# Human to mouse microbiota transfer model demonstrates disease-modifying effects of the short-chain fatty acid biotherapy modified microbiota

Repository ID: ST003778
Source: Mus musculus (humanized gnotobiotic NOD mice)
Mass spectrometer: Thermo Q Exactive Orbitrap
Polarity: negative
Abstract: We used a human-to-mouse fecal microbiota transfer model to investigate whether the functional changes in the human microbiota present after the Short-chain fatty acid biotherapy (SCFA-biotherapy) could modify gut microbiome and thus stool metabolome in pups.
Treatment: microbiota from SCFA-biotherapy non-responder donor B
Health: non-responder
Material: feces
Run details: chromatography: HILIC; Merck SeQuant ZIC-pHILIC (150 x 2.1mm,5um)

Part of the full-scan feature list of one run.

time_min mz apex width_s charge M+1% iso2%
7.22 157.0512 7.1e5 4 - - -
7.22 123.0563 7.1e5 4 - - -
7.22 159.0672 6.6e5 5 - - -
7.22 131.0358 5.7e5 4 - - -
7.22 189.0773 5.5e5 4 - - -
7.22 175.0617 4.5e5 4 - - -
7.22 173.0826 3.9e5 6 - - -
7.22 202.0724 3.9e5 12 - - -
7.22 216.0877 3.2e5 5 - - -
7.24 94.9805 1.5e6 32 - - -
7.33 591.3176 4.1e5 19 - - -
7.35 135.9709 9.6e5 34 - - -
7.35 304.1170 7.1e5 26 2 34 -
7.35 304.0809 3.5e5 25 - - -
7.36 227.2015 1.5e6 52 - - -
7.38 94.9805 1.5e6 18 - - -
7.38 87.0450 1.3e6 75 - - -
7.38 176.0387 2.9e5 22 - - -
7.38 284.2677 2.8e5 34 - - -
7.39 323.6261 1.6e6 26 - - -
7.39 485.3267 9.8e5 29 - - -
7.39 295.6573 3.1e5 11 - - -
7.39 261.1273 3.0e5 15 - - -
7.41 239.1399 2.8e5 31 - - -
7.44 143.1076 6.6e5 38 - - -
7.44 515.3301 4.2e5 19 - - -
7.45 203.1289 3.5e5 9 - - -
7.45 330.1145 3.2e5 9 - - -
7.47 284.6470 6.3e5 13 - - -
7.47 500.3097 6.3e5 16 - - -
7.47 199.1702 4.3e5 38 - - -
7.47 221.1546 3.8e5 36 - - -
7.47 228.2048 2.8e5 29 - - -
7.48 106.0410 2.7e6 9 - - -
7.48 145.0515 6.7e5 3 - - -
7.48 389.2698 5.3e5 9 - - -
7.48 486.3302 5.2e5 16 - - -
7.48 316.1670 3.8e5 14 - - -
7.48 230.1590 3.6e5 5 - - -
7.48 299.0560 3.1e5 12 - - -
7.50 293.1757 2.6e6 46 1 22 -
7.50 407.2072 4.7e5 5 - - -
7.52 116.9344 1.4e6 11 - - -
7.52 455.1014 5.9e5 6 - - -
7.52 112.9855 5.4e5 28 - - -
7.52 285.1127 5.1e5 5 - - -
7.52 941.5075 4.7e5 13 - - -
7.52 515.1218 4.2e5 8 - - -
7.52 130.9312 3.5e5 4 - - -
7.53 256.0650 2.3e6 5 - - -
7.53 611.2561 1.6e6 5 - - -
7.53 232.0595 1.1e6 5 - - -
7.53 298.6349 1.1e6 11 - - -
7.53 327.1355 9.6e5 5 - - -
7.53 276.1381 8.1e5 5 - - -
7.53 465.3216 7.6e5 5 - - -
7.53 383.2071 7.5e5 4 - - -
7.53 622.2690 6.9e5 6 - - -
7.53 411.2378 6.9e5 5 - - -
7.53 115.0763 6.4e5 15 - - -
7.53 267.1340 6.3e5 5 - - -
7.53 157.0869 6.3e5 9 - - -
7.53 409.1900 5.8e5 5 - - -
7.53 371.2297 5.3e5 5 - - -
7.53 531.2990 4.9e5 16 - - -
7.53 301.1442 4.6e5 7 - - -
7.53 403.2017 4.1e5 5 - - -
7.53 619.2962 3.3e5 6 - - -
7.53 583.2911 3.1e5 7 - - -
7.55 123.9020 1.3e6 7 - - -
7.55 264.1386 8.1e5 5 - - -
7.55 471.2419 7.7e5 5 - - -
7.55 294.1512 7.5e5 5 - - -
7.55 348.1576 6.7e5 5 - - -
7.55 425.2173 6.4e5 5 - - -
7.55 565.3223 6.2e5 5 - - -
7.55 225.1133 6.0e5 7 - - -
7.55 334.1769 5.3e5 5 - - -
7.55 221.0662 4.9e5 6 - - -
7.55 271.1299 4.7e5 5 - - -
7.55 239.1291 4.4e5 5 - - -
7.56 393.2639 7.3e5 5 - - -
7.56 403.0964 7.0e5 4 - - -
7.56 269.1014 5.3e5 5 - - -
7.56 365.1953 4.6e5 6 - - -
7.56 201.1141 4.4e5 5 - - -
7.56 152.0716 4.2e5 6 - - -
7.56 318.0973 4.0e5 5 - - -
7.58 487.3054 9.9e5 11 - - -
7.58 359.0774 8.7e5 5 - - -
7.58 324.0807 6.1e5 5 - - -
7.59 251.1602 9.7e5 4 - - -
7.59 125.8998 8.5e5 5 - - -
7.61 259.1299 2.0e6 8 - - -
7.61 347.1143 1.9e6 5 - - -
7.61 195.0859 1.5e6 9 - - -
7.61 527.3437 1.2e6 4 - - -
7.62 290.1038 2.5e6 7 - - -
7.62 541.1713 2.5e6 8 - - -
7.62 223.1086 2.4e6 6 - - -
7.62 167.0349 2.3e6 7 - - -
7.62 320.1348 2.3e6 7 - - -
7.62 171.1026 2.2e6 16 - - -
7.62 277.1216 2.1e6 9 - - -
7.62 338.1248 1.8e6 9 - - -
7.62 397.1132 1.7e6 7 - - -
7.62 364.1032 1.6e6 8 - - -
7.62 245.1145 1.6e6 9 - - -
7.62 318.0661 1.5e6 10 - - -
7.62 299.1272 1.5e6 6 - - -
7.62 371.0971 1.5e6 7 - - -
7.62 157.0507 1.2e6 10 - - -
7.64 151.0582 2.7e6 6 - - -
7.64 377.0878 2.6e6 6 - - -
7.64 337.0920 2.6e6 8 - - -
7.64 159.0298 2.5e6 8 - - -
7.64 379.1029 2.4e6 10 - - -
7.64 336.1088 2.4e6 8 - - -
7.64 300.1085 2.3e6 6 - - -
7.64 653.3373 2.3e6 6 - - -
7.64 322.0930 2.3e6 7 - - -
7.64 209.0457 2.3e6 7 - - -
7.64 123.0451 2.3e6 9 - - -
7.64 321.1101 2.2e6 4 - - -
7.64 284.0776 2.2e6 8 - - -
7.64 200.0929 2.1e6 7 - - -
7.64 396.1292 2.1e6 9 - - -
7.64 364.1867 2.1e6 7 - - -
7.64 292.0832 2.1e6 7 - - -
7.64 201.0768 2.1e6 7 - - -
7.64 168.0667 2.0e6 8 - - -
7.64 155.0350 2.0e6 7 - - -
7.64 367.2484 2.0e6 5 - - -
7.64 207.0862 2.0e6 9 - - -
7.64 150.9892 1.9e6 4 - - -
7.64 511.1598 1.9e6 6 - - -
7.64 87.0087 1.9e6 8 - - -
7.64 392.1817 1.8e6 6 - - -
7.64 365.0866 1.8e6 9 - - -
7.64 237.0770 1.8e6 7 - - -
7.64 361.0929 1.7e6 5 - - -
7.64 265.1441 1.6e6 6 - - -
7.64 261.0876 1.6e6 8 - - -
7.64 339.0714 1.6e6 8 - - -
7.64 298.0928 1.5e6 7 - - -
7.64 265.0714 1.4e6 8 - - -
7.64 219.5879 1.4e6 6 - - -
7.64 545.1285 1.4e6 7 - - -
7.64 126.0560 1.4e6 9 - - -
7.64 340.1397 1.4e6 11 - - -
7.64 309.0973 1.3e6 7 - - -
7.64 324.1571 1.2e6 5 - - -
7.64 299.1499 1.2e6 8 - - -
7.64 342.1164 1.1e6 8 - - -
7.65 355.1033 2.7e6 8 - - -
7.65 153.0556 2.7e6 5 - - -
7.65 233.0929 2.6e6 5 - - -
7.65 296.1137 2.6e6 8 - - -
7.65 368.1351 2.6e6 5 - - -
7.65 275.0779 2.5e6 9 - - -
7.65 209.0821 2.5e6 7 - - -
7.65 499.3064 2.5e6 5 - - -
7.65 272.1615 2.5e6 7 - - -
7.65 349.2018 2.5e6 8 - - -
7.65 491.2859 2.5e6 5 - - -
7.65 308.0769 2.5e6 8 - - -
7.65 308.1140 2.4e6 8 - - -
7.65 348.1092 2.4e6 7 - - -
7.65 273.1707 2.4e6 5 - - -
7.65 301.0562 2.4e6 8 - - -
7.65 255.0875 2.3e6 8 - - -
7.65 421.2590 2.3e6 5 - - -
7.65 297.1457 2.3e6 6 - - -
7.65 350.1245 2.3e6 7 - - -
7.65 141.0194 2.2e6 8 - - -
7.65 236.0568 2.2e6 8 - - -
7.65 366.1191 2.2e6 6 - - -
7.65 145.0506 2.2e6 10 - - -
7.65 394.1143 2.2e6 8 - - -
7.65 343.1760 2.2e6 6 - - -
7.65 275.1036 2.1e6 5 - - -
7.65 202.0181 2.1e6 5 - - -
7.65 289.1656 2.1e6 14 - - -
7.65 129.0557 2.1e6 8 - - -
7.65 340.1036 2.1e6 5 - - -
7.65 161.0456 2.1e6 10 - - -
7.65 310.1292 2.0e6 5 - - -
7.65 327.0995 2.0e6 6 - - -
7.65 230.1035 2.0e6 6 - - -
7.65 192.0668 2.0e6 6 - - -
7.65 306.0978 2.0e6 7 - - -
7.65 280.0827 2.0e6 8 - - -
7.65 207.0665 2.0e6 5 - - -
7.65 217.1081 2.0e6 8 - - -
7.65 540.2552 1.9e6 5 - - -
7.65 581.2779 1.9e6 5 - - -
7.65 183.0662 1.9e6 7 - - -
7.65 327.2175 1.9e6 5 - - -
7.65 389.0516 1.9e6 9 - - -
7.65 140.0717 1.9e6 5 - - -
